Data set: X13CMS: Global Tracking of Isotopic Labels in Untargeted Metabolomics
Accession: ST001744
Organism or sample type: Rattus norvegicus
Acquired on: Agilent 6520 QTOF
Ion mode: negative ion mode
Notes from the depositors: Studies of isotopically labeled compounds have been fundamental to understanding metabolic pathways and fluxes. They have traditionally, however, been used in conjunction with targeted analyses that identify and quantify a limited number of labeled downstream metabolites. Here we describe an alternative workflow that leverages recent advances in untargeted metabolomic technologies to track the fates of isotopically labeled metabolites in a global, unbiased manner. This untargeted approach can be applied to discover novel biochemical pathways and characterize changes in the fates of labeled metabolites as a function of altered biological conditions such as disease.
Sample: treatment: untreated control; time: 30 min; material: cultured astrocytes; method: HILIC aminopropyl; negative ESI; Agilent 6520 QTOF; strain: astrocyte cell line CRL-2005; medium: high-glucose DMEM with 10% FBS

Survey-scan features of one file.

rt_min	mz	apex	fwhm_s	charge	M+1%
10.93	297.136	3.0e4	135	1	24
10.99	296.133	2.3e5	135	-	-
10.99	131.081	1.3e4	18	-	-
11.02	198.073	1.5e4	81	-	-
11.10	255.130	1.8e4	60	1	15
11.12	116.071	1.4e6	124	1	6
11.16	212.060	2.9e4	89	-	-
11.18	287.102	1.3e4	79	-	-
11.45	330.106	1.4e4	105	-	-
11.46	329.109	2.7e4	106	-	-
11.54	328.105	1.9e5	106	-	-
11.55	139.984	1.4e4	53	-	-
11.62	301.093	1.8e4	114	-	-
11.63	342.139	1.4e4	201	-	-
11.79	148.043	5.8e5	96	-	-
11.79	46.997	2.5e4	95	-	-
11.81	135.030	7.5e4	36	1	8
11.82	207.068	2.9e4	443	-	-
11.84	150.040	2.9e4	96	1	10
11.91	383.143	9.7e4	70	1	21
11.91	374.117	1.4e4	70	-	-
11.95	334.149	7.7e4	61	-	-
11.95	356.132	3.7e4	81	-	-
11.95	465.218	1.9e4	63	1	29
11.98	429.154	1.8e4	52	1	30
11.99	204.084	5.5e4	62	-	-
12.02	299.075	1.3e4	82	-	-
12.06	203.081	4.4e5	62	-	-
12.09	407.169	1.3e4	44	-	-
12.10	335.150	1.5e4	58	-	-
12.24	279.081	2.8e4	43	-	-
12.45	355.065	1.0e4	38	-	-
12.53	285.099	2.0e4	445	-	-
12.85	176.039	1.7e4	71	-	-
13.01	74.025	1.2e4	46	-	-
13.03	192.065	1.8e5	42	-	-
13.03	193.062	2.9e4	75	-	-
13.06	372.127	4.1e4	46	1	22
13.13	185.075	1.1e4	411	-	-
13.56	676.316	1.2e4	44	-	-
13.57	239.076	4.6e5	82	1	9
13.57	359.117	4.2e4	56	-	-
13.59	131.065	2.1e4	170	-	-
13.62	310.124	1.2e5	95	1	14
13.62	392.198	1.6e4	46	1	21
13.63	130.063	3.6e5	150	-	-
13.63	332.105	1.6e4	101	-	-
13.67	88.040	1.7e5	149	-	-
13.70	261.129	4.5e4	60	-	-
13.70	166.018	1.8e4	49	-	-
13.71	283.112	7.9e4	99	-	-
13.73	545.248	1.2e4	55	-	-
13.76	294.116	1.8e4	69	-	-
13.81	436.162	1.6e4	84	-	-
13.95	152.001	1.1e4	37	-	-
14.12	152.042	1.4e4	92	-	-
14.23	112.985	2.9e4	277	-	-
14.23	597.299	1.7e4	33	-	-
14.34	175.042	2.7e4	392	-	-
14.34	172.957	1.1e4	72	-	-
14.40	76.970	1.6e4	270	-	-
14.45	94.980	6.7e4	282	-	-
14.49	155.001	5.8e4	429	-	-
14.59	114.055	1.6e5	82	-	-
14.68	115.058	1.1e4	85	-	-
14.78	217.029	2.2e4	87	-	-
14.82	215.031	6.6e4	87	-	-
14.93	92.928	1.2e4	31	-	-
14.98	221.052	1.2e4	86	-	-
15.15	215.077	3.1e4	61	1	16
15.45	271.002	6.0e4	46	-	-
15.45	44.999	1.3e4	27	-	-
15.51	124.007	4.6e5	48	-	-
15.51	249.022	7.0e4	41	-	-
15.51	499.048	1.1e4	35	-	-
15.53	521.029	1.1e4	36	-	-
15.53	417.997	1.0e4	45	1	14
15.54	79.957	3.0e4	48	-	-
15.54	126.003	2.1e4	48	-	-
15.56	125.009	1.6e4	47	-	-
15.56	116.067	1.2e4	29	-	-
15.65	88.040	1.1e5	49	-	-
15.73	116.046	1.5e4	23	-	-
15.76	96.971	1.0e4	82	-	-
15.82	377.083	1.2e4	69	-	-
15.86	181.965	2.5e4	56	1	5
15.86	466.121	1.1e4	43	-	-
15.87	34.970	1.1e4	78	-	-
15.89	180.065	3.6e5	14	1	10
15.89	247.039	2.7e4	78	1	16
15.90	327.061	1.4e4	12	1	15
15.92	238.023	1.3e4	8	-	-
15.92	383.119	1.1e4	6	-	-
15.92	92.928	1.1e4	9	-	-
15.95	284.050	1.4e4	12	-	-
15.96	262.068	4.5e4	17	1	18
15.96	170.042	4.1e4	52	-	-
15.96	181.008	2.2e4	14	-	-
15.96	99.006	2.1e4	13	-	-
15.96	127.000	1.9e4	23	-	-
15.96	344.070	1.7e4	25	-	-
15.98	206.009	4.2e4	18	1	7
15.98	345.014	2.0e4	23	-	-
15.98	448.054	1.9e4	84	1	18
15.98	263.011	1.5e4	14	-	-
15.98	334.047	1.4e4	57	1	18
15.98	492.987	1.1e4	24	-	-
16.00	574.989	1.5e4	146	1	18
16.00	366.052	1.4e4	83	1	20
16.00	426.072	1.2e4	84	-	-
16.01	427.017	1.4e4	155	-	-
16.01	509.021	1.2e4	34	-	-
16.03	656.991	1.7e4	148	1	18
16.04	738.993	1.9e4	144	1	23
16.09	820.996	1.7e4	143	1	27
16.11	902.998	1.6e4	138	1	29
16.18	985.000	1.3e4	129	1	31
16.32	1043.534	1.1e4	82	1	36
16.36	1125.037	2.2e4	85	-	-
16.36	553.033	2.0e4	125	-	-
16.36	1207.035	1.6e4	83	-	-
16.37	634.033	6.4e4	129	-	-
16.37	961.533	1.2e4	86	-	-
16.39	1002.031	1.9e4	84	-	-
16.40	838.023	1.3e4	103	-	-
16.42	920.532	1.1e4	83	1	35
16.43	1166.029	1.1e4	85	-	-
16.45	879.035	7.6e4	114	-	-
16.45	798.036	2.6e4	129	1	32
16.46	223.019	3.2e5	176	1	7
16.46	635.035	1.8e4	124	-	-
16.46	1044.037	1.2e4	97	-	-
16.48	388.027	6.3e4	156	-	-
16.48	717.037	1.9e4	124	-	-
16.50	551.028	4.9e5	130	-	-
16.50	633.031	3.7e5	128	-	-
16.50	797.034	1.1e5	125	-	-
16.50	990.018	1.3e4	112	-	-
16.51	1043.037	3.6e4	93	-	-
16.51	662.055	1.8e4	54	-	-
16.53	305.021	5.3e5	165	-	-
16.53	961.037	5.3e4	102	1	29
16.53	880.037	2.1e4	118	1	31
16.53	920.029	2.0e4	93	-	-
16.53	416.049	1.7e4	58	-	-
16.54	715.033	3.1e5	122	-	-
16.54	1084.030	1.5e4	83	-	-
16.54	1289.033	1.1e4	84	-	-
16.56	387.024	5.7e5	155	-	-
16.56	469.026	4.9e5	143	-	-
16.56	744.053	2.0e4	56	1	28
16.56	580.054	1.8e4	55	1	19
16.56	826.022	1.2e4	118	-	-
16.56	1002.534	1.1e4	80	-	-
16.57	471.031	1.7e4	143	-	-
16.59	143.021	1.9e4	182	-	-
16.61	141.016	1.8e6	187	-	-
16.61	498.052	1.6e4	58	-	-
16.67	142.019	8.5e4	185	-	-
16.68	552.031	7.6e4	129	-	-
16.68	867.009	1.2e4	122	-	-
16.70	716.035	6.2e4	122	-	-
16.70	908.018	1.3e4	113	1	51
16.71	470.029	6.3e4	144	-	-
16.71	1031.012	1.1e4	110	-	-
16.76	389.028	1.5e4	152	-	-
16.76	1072.017	1.1e4	107	1	55
16.76	307.026	1.1e4	166	-	-
16.82	306.024	4.6e4	166	-	-
16.93	949.011	1.3e4	113	-	-
17.00	530.056	1.6e4	86	1	22
17.01	694.060	1.8e4	85	-	-
17.01	612.058	1.6e4	85	-	-
17.04	776.061	1.4e4	82	-	-
17.20	616.020	1.6e4	102	-	-
17.25	698.021	1.5e4	102	-	-
17.26	534.018	1.4e4	67	-	-
17.28	780.023	1.5e4	101	-	-
17.28	370.014	1.3e4	73	-	-
17.37	452.016	1.5e4	60	-	-
17.50	1100.993	1.3e4	127	-	-
17.64	1018.992	1.8e4	130	1	54
17.72	856.989	1.1e4	112	-	-
17.81	936.991	2.3e4	109	1	48
17.82	854.990	2.9e4	105	-	-
17.87	855.996	1.2e4	90	-	-
17.90	772.989	3.5e4	99	-	-
17.92	691.992	1.2e4	11	-	-
17.93	610.985	2.2e4	104	-	-
17.98	690.988	5.6e4	99	-	-
18.01	692.987	2.1e4	98	-	-
18.03	774.022	1.1e4	32	-	-
18.04	774.989	1.3e4	99	-	-
18.15	608.986	6.2e4	98	-	-
18.20	528.059	1.7e4	22	-	-
18.20	527.988	1.1e4	54	-	-
18.31	610.048	1.5e4	64	-	-
18.34	526.984	7.2e4	98	-	-
18.34	446.980	2.9e4	94	-	-
18.34	830.946	1.3e4	73	-	-
